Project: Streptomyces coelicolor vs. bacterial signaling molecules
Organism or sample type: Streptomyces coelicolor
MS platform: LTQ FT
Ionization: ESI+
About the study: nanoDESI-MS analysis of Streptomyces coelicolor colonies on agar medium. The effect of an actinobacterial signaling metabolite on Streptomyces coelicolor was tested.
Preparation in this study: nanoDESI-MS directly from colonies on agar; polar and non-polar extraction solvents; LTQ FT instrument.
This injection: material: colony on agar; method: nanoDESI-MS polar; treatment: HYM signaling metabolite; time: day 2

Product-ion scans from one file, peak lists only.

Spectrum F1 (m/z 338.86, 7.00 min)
321.21|100 / 303.24|51 / 322.20|17 / 304.26|10 / 254.27|7 / 268.24|7 / 226.16|7 / 212.10|7 / 240.13|6 / 198.20|5

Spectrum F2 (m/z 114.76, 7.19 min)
85.80|100 / 69.82|37 / 95.90|18 / 96.87|15 / 78.84|10 / 102.35|7 / 86.84|7 / 93.41|4 / 68.88|4 / 67.87|4

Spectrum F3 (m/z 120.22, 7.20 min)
101.87|100 / 73.82|91 / 72.87|23 / 71.84|11 / 58.84|4 / 59.87|3

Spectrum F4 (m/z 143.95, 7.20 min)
131.27|100 / 122.38|44 / 96.92|32 / 134.51|25 / 133.91|13 / 131.93|9 / 124.90|8 / 97.87|8 / 100.91|8 / 101.86|5

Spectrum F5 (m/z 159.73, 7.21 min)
114.88|100 / 112.87|74 / 98.81|58 / 131.89|30 / 69.82|23 / 140.87|19 / 130.91|13 / 113.91|11 / 141.90|10 / 116.86|9

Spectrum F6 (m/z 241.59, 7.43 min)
225.12|100 / 224.02|22 / 180.94|15 / 223.04|14 / 150.79|12 / 222.14|10 / 198.07|9 / 196.06|7 / 195.02|4 / 153.01|4

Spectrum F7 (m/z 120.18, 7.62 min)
101.87|100 / 73.82|94 / 72.87|33 / 71.86|13 / 92.93|3 / 59.88|3 / 58.84|2

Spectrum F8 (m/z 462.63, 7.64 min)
444.22|100 / 365.24|75 / 443.23|66 / 445.17|63 / 452.52|33 / 364.19|32 / 453.41|28 / 418.08|28 / 417.19|28 / 346.08|21

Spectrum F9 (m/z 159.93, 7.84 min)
114.89|100 / 112.94|75 / 98.80|36 / 131.92|31 / 69.83|25 / 147.25|20 / 141.05|18 / 130.92|15 / 116.81|14 / 113.90|12

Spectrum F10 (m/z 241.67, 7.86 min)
225.11|100 / 224.06|20 / 180.85|13 / 223.02|12 / 150.88|10 / 197.97|9 / 196.00|6 / 111.91|5 / 195.07|4 / 128.98|4

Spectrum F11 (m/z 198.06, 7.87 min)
180.88|100 / 180.05|28 / 121.10|16 / 152.04|15 / 83.91|10 / 169.10|6 / 153.01|5 / 140.95|4 / 168.01|4 / 171.04|4

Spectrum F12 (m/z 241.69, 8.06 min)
225.11|100 / 224.05|23 / 223.05|14 / 180.85|13 / 150.84|11 / 198.01|11 / 196.04|7 / 128.95|6 / 195.12|5 / 111.81|4
